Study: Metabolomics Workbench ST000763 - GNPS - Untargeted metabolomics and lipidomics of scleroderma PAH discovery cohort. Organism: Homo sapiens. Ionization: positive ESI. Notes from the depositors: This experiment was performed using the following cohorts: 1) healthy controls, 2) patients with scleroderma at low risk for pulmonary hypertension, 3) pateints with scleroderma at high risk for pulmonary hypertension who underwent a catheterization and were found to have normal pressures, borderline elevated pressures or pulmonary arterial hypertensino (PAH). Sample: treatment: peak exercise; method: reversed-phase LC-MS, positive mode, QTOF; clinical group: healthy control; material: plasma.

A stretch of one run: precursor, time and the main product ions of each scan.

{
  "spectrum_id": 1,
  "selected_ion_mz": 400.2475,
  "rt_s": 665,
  "peakList": [[74.0988, 6.8], [88.0763, 10.1], [88.1132, 100.0], [383.2715, 5.6], [400.2518, 46.4]]
}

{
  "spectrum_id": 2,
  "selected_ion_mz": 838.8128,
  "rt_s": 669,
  "peakList": [[184.0728, 5.5], [521.2548, 5.9], [537.5197, 19.5], [551.5022, 10.0], [565.5537, 100.0], [579.5315, 8.4], [593.5777, 10.2], [621.6132, 7.8], [649.6530, 6.0], [761.5027, 48.2], [773.5430, 27.6], [778.6093, 20.4], [779.5710, 5.3], [779.6111, 10.0], [780.5493, 6.1], [791.5450, 28.8], [821.8008, 18.6]]
}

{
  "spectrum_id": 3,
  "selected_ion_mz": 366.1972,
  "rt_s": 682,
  "peakList": [[88.1127, 51.8], [201.0444, 11.6], [279.0929, 100.0], [331.2499, 5.3], [366.2005, 41.1]]
}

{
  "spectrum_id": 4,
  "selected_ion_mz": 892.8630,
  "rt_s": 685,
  "peakList": [[549.4877, 5.5], [575.3771, 5.5], [577.5179, 7.8], [591.5685, 8.4], [593.5863, 49.9], [605.5457, 3.4], [619.6012, 49.0], [621.6141, 10.0], [647.6306, 15.0], [675.6605, 8.1], [827.6606, 17.7], [857.7102, 17.3], [875.7242, 4.2], [875.8420, 9.8], [892.8604, 100.0]]
}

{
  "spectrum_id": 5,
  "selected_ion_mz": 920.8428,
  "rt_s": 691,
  "peakList": [[369.3504, 11.8], [623.5760, 84.6], [647.5786, 18.6], [920.8420, 100.0]]
}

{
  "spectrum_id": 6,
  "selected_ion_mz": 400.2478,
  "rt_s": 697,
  "peakList": [[74.0978, 7.3], [88.0771, 10.5], [88.1133, 100.0], [383.2761, 5.4], [400.2500, 66.4]]
}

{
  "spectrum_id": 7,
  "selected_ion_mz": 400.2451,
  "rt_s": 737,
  "peakList": [[74.0981, 5.1], [88.0767, 9.6], [88.1132, 100.0], [383.2761, 5.2], [400.2507, 64.8]]
}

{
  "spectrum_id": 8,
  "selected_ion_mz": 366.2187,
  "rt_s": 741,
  "peakList": [[88.1131, 47.3], [201.0459, 10.6], [279.0927, 100.0]]
}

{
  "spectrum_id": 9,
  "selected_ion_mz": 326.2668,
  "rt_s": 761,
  "peakList": [[84.0826, 4.3], [88.0763, 4.4], [88.1133, 100.0], [89.1165, 6.4], [100.1131, 8.6], [102.1294, 4.0], [165.0024, 4.1], [171.1134, 5.2], [181.0159, 5.1], [223.9782, 4.7], [225.1181, 8.2], [239.1479, 16.6], [265.9586, 5.4], [265.9939, 9.6], [284.1986, 5.6], [309.1687, 6.6], [309.2006, 5.6], [309.2293, 18.4]]
}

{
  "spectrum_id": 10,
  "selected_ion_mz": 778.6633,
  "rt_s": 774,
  "peakList": [[116.1430, 5.9], [221.0478, 13.1], [461.2906, 5.1], [473.3297, 23.7], [725.6093, 8.3], [743.6205, 76.3], [761.6299, 9.8], [778.6550, 100.0]]
}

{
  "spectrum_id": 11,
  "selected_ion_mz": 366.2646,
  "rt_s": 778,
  "peakList": [[88.1132, 56.0], [201.0465, 10.7], [223.1082, 5.8], [279.0934, 100.0], [331.2502, 4.1]]
}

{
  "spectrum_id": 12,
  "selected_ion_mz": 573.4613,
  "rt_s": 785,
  "peakList": [[59.0633, 21.3], [261.1137, 2.7], [415.2814, 1.3], [513.1783, 5.4], [573.4641, 100.0]]
}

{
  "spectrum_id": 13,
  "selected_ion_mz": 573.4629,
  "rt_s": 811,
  "peakList": [[59.0637, 16.6], [183.1476, 1.1], [261.1135, 2.0], [455.2119, 0.9], [513.1699, 3.6], [513.2107, 0.9], [513.2491, 1.8], [538.3241, 1.4], [573.4629, 100.0]]
}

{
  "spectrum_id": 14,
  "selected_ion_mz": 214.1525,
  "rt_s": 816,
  "peakList": [[69.9634, 2.8], [84.0816, 2.7], [85.0412, 18.1], [88.1141, 2.7], [112.9667, 8.9], [113.0357, 22.0], [113.9512, 24.7], [127.0388, 5.5], [127.0866, 40.5], [130.0982, 2.3], [154.9771, 14.2], [155.0816, 21.9], [172.1423, 6.8], [172.9878, 52.6], [197.0917, 2.9], [197.1286, 56.5], [214.1550, 100.0]]
}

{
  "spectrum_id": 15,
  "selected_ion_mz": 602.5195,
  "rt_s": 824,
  "peakList": [[88.0766, 23.7], [88.1133, 100.0], [525.2201, 4.9], [537.2521, 4.4]]
}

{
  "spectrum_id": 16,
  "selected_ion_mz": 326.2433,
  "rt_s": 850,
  "peakList": [[88.0762, 5.7], [88.1133, 88.6], [89.1159, 4.0], [100.1136, 6.1], [102.1293, 3.7], [127.0885, 4.3], [171.1152, 5.5], [181.0146, 6.5], [239.1466, 13.2], [265.9561, 5.1], [265.9891, 9.8], [284.1578, 3.7], [309.2267, 18.5], [326.2460, 100.0]]
}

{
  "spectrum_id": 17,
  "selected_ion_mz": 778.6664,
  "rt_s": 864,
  "peakList": [[116.1440, 5.9], [221.0481, 13.6], [461.2952, 5.3], [473.3298, 21.3], [713.5695, 3.2], [725.6121, 8.2], [743.6219, 76.0], [761.6334, 8.7], [778.6557, 100.0]]
}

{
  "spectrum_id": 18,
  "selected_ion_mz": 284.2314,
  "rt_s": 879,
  "peakList": [[84.0809, 4.2], [88.1128, 100.0], [100.1133, 6.7], [114.9623, 8.5], [127.0883, 7.0], [155.0794, 4.9], [165.0035, 4.4], [179.9941, 8.2], [183.0800, 6.1], [183.1118, 5.0], [197.1292, 11.6], [199.1779, 14.7], [200.1403, 4.5], [201.1549, 4.4], [224.0231, 7.2], [224.0406, 4.5], [224.1360, 5.0], [225.1236, 8.1], [239.1471, 12.8], [242.1492, 9.3], [267.1580, 21.6], [284.2323, 69.0]]
}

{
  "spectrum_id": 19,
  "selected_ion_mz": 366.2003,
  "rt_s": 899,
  "peakList": [[88.1131, 44.9], [201.0457, 11.8], [223.1076, 4.1], [279.0931, 100.0], [366.1995, 34.2]]
}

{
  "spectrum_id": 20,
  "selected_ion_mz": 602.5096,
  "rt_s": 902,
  "peakList": [[88.0763, 7.9], [88.1132, 35.2], [525.2155, 2.8], [602.5076, 100.0]]
}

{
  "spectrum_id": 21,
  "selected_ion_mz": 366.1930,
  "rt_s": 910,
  "peakList": [[88.1131, 40.6], [201.0461, 10.5], [223.1075, 4.1], [279.0934, 100.0]]
}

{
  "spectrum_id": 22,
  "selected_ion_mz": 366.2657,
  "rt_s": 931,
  "peakList": [[88.1133, 53.6], [201.0458, 9.8], [223.1086, 5.2], [279.0934, 100.0], [366.2620, 20.2]]
}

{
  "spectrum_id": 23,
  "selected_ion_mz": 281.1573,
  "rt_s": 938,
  "peakList": [[84.0824, 17.2], [85.0412, 11.2], [98.9775, 16.9], [100.9748, 13.2], [127.0864, 34.6], [150.0256, 8.3], [151.0285, 11.0], [155.0521, 9.0], [160.9876, 41.5], [161.0344, 11.5], [180.0737, 8.1], [197.1031, 18.8], [198.0862, 13.2], [198.1225, 12.1], [220.9699, 7.1], [221.0455, 21.5], [222.1236, 7.8], [239.1186, 7.4], [239.1489, 39.8], [239.1862, 8.1], [264.1299, 7.3], [281.1611, 100.0]]
}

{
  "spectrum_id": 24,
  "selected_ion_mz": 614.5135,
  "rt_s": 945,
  "peakList": [[83.0870, 1.3], [100.1132, 24.0], [252.9842, 1.7], [267.0000, 1.9], [281.0153, 5.7], [295.0311, 1.8], [309.0486, 1.4], [549.3297, 1.2], [563.3443, 7.1], [579.3762, 8.4], [579.5374, 1.9], [597.3902, 3.0], [597.4464, 1.6], [614.5170, 100.0]]
}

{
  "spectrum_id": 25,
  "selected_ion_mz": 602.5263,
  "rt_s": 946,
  "peakList": [[88.0765, 31.7], [88.1134, 100.0], [525.2051, 9.5], [525.2273, 6.7], [555.2711, 7.2]]
}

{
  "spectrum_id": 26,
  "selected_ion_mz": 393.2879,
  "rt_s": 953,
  "peakList": [[71.0872, 3.0], [100.1125, 4.4], [149.0232, 68.4], [150.0265, 64.1], [151.0288, 41.7], [167.0342, 7.3], [168.0368, 7.4], [169.0388, 5.7], [280.1635, 5.1], [281.1662, 5.8], [287.8954, 5.1], [297.9168, 7.3], [310.1523, 3.6], [315.9249, 6.3], [332.9508, 8.5], [333.0213, 5.7], [393.2936, 100.0]]
}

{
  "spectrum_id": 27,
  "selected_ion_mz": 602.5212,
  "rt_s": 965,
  "peakList": [[88.0763, 23.9], [88.1134, 100.0], [525.2051, 4.3]]
}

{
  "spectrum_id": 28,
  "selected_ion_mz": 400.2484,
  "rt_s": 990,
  "peakList": [[74.0988, 5.7], [88.0777, 12.0], [88.1132, 100.0], [271.1580, 6.7], [339.9698, 4.8], [400.2498, 67.5]]
}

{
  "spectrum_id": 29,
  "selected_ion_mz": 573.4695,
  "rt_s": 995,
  "peakList": [[59.0631, 22.0], [100.1118, 1.1], [453.1808, 1.1], [513.1788, 1.5], [573.4667, 100.0]]
}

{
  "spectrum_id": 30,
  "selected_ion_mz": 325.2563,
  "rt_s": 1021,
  "peakList": [[84.0834, 6.0], [88.1132, 100.0], [100.1128, 5.1], [127.0866, 7.2], [196.1434, 4.5], [208.1713, 5.8], [223.1078, 14.5], [224.1017, 5.0], [238.1553, 18.2], [242.1860, 13.5], [264.9869, 16.0], [283.1667, 10.5], [325.2602, 64.1]]
}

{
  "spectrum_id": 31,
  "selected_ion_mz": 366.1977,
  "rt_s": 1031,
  "peakList": [[88.1133, 46.3], [201.0461, 12.1], [223.1075, 4.5], [279.0933, 100.0], [366.1990, 35.6]]
}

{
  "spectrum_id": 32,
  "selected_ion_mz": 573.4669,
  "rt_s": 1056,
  "peakList": [[59.0634, 21.5], [453.1846, 1.9], [513.1956, 2.5], [573.4654, 100.0]]
}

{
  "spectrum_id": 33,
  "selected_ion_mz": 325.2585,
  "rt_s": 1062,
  "peakList": [[84.0826, 8.0], [88.1134, 100.0], [127.0862, 6.0], [181.0610, 8.2], [196.1451, 8.0], [208.1684, 6.1], [220.9739, 8.5], [223.1082, 14.9], [224.1134, 4.6], [238.1543, 19.7], [242.1845, 14.1], [264.9882, 16.9], [266.1872, 6.3], [283.1346, 4.5], [283.1595, 4.2], [283.1792, 8.3], [308.1655, 5.6], [308.2586, 4.7], [325.2618, 91.7]]
}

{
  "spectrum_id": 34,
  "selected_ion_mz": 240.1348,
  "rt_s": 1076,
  "peakList": [[84.0841, 2.8], [85.0415, 22.3], [127.0871, 51.2], [149.0237, 4.3], [153.1035, 2.3], [195.1206, 5.9], [198.0905, 6.9], [198.1153, 2.5], [198.1248, 2.6], [223.1206, 5.0], [240.1354, 100.0]]
}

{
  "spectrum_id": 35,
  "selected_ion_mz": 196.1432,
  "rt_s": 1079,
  "peakList": [[59.0548, 5.2], [59.0662, 3.1], [69.9617, 9.1], [71.9416, 6.8], [95.0229, 6.8], [112.0513, 30.6], [113.9521, 50.4], [135.0878, 4.5], [136.9240, 3.0], [137.0524, 8.2], [137.1090, 6.9], [141.9553, 2.8], [151.0884, 6.7], [154.0658, 12.6], [154.0966, 46.0], [154.9780, 40.8], [161.0691, 4.0], [161.0991, 5.9], [168.1115, 3.0], [168.1398, 4.0], [178.1198, 5.2], [196.1450, 100.0]]
}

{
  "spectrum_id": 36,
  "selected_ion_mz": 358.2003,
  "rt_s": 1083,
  "peakList": [[256.9639, 74.3], [297.9908, 4.3], [341.0935, 100.0], [358.2029, 10.5]]
}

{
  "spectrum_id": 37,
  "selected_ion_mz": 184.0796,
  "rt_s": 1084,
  "peakList": [[82.9991, 100.0], [84.0795, 12.6], [99.0918, 4.4], [100.1137, 5.3], [101.0084, 43.5], [101.1115, 16.4], [101.9480, 5.4], [124.0228, 70.4], [125.1050, 10.4], [127.0896, 6.0], [142.0511, 4.7], [142.0979, 9.0], [143.0174, 7.9], [143.0550, 71.3], [184.0812, 48.2]]
}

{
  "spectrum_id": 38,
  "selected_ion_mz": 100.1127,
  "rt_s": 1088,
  "peakList": [[53.0419, 4.2], [55.0578, 100.0], [83.0876, 71.7], [100.1140, 57.8]]
}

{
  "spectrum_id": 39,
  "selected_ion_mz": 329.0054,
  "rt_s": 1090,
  "peakList": [[80.9777, 4.7], [98.9851, 80.2], [100.1111, 5.1], [174.9897, 44.5], [176.9890, 16.4], [208.9628, 3.6], [250.9981, 16.7], [252.9979, 51.6], [270.1547, 12.1], [292.8836, 4.3], [310.9186, 4.5], [312.1518, 4.5], [329.0069, 100.0]]
}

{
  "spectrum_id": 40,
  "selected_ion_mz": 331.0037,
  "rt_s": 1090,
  "peakList": [[88.1131, 6.4], [91.0570, 17.4], [98.9855, 81.0], [100.1103, 11.4], [102.1330, 5.5], [149.0220, 32.6], [150.0228, 6.7], [150.0279, 16.2], [174.9895, 22.3], [176.9913, 24.9], [177.0086, 7.3], [205.0831, 6.5], [206.0858, 7.9], [228.8427, 6.2], [252.9837, 4.4], [252.9971, 17.1], [270.8983, 6.8], [288.9489, 7.0], [312.9246, 21.8], [313.0289, 7.3], [314.1474, 67.9], [331.0037, 100.0]]
}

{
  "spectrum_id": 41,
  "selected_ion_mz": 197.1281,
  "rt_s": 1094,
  "peakList": [[85.0442, 4.2], [112.0773, 7.2], [113.0349, 55.9], [114.9433, 7.3], [141.0951, 16.2], [152.9340, 16.9], [154.9779, 4.3], [155.0828, 28.1], [155.1018, 19.8], [155.9783, 9.9], [169.8986, 3.0], [197.1311, 100.0]]
}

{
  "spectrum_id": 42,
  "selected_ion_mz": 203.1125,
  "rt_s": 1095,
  "peakList": [[82.9985, 100.0], [84.0023, 13.2], [101.0085, 65.5], [101.9538, 7.1], [101.9742, 4.5], [102.9684, 7.5], [143.0193, 30.6], [143.0557, 94.9], [161.0695, 4.2], [161.9650, 9.4], [162.0037, 4.7], [203.1110, 37.8]]
}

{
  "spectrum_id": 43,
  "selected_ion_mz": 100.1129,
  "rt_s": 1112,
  "peakList": [[53.0423, 4.4], [55.0578, 100.0], [83.0875, 75.4], [100.1132, 65.3]]
}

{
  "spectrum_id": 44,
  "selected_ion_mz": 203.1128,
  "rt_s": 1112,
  "peakList": [[82.9990, 100.0], [101.0091, 64.5], [101.9498, 4.6], [111.0009, 5.6], [125.0241, 4.2], [143.0188, 30.0], [143.0557, 69.0], [161.0886, 8.1], [162.0099, 6.7], [185.0477, 4.1], [203.1117, 36.8]]
}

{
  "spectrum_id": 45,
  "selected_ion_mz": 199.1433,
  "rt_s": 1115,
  "peakList": [[54.9888, 9.0], [57.9386, 6.1], [97.9920, 7.1], [98.9760, 100.0], [113.9859, 6.1], [115.0532, 6.4], [116.9487, 7.3], [138.9674, 9.3], [140.0017, 13.6], [140.0390, 5.4], [157.0968, 19.6], [157.9752, 39.7], [158.0117, 64.5], [180.9770, 10.7], [181.0230, 4.6], [199.1450, 61.9]]
}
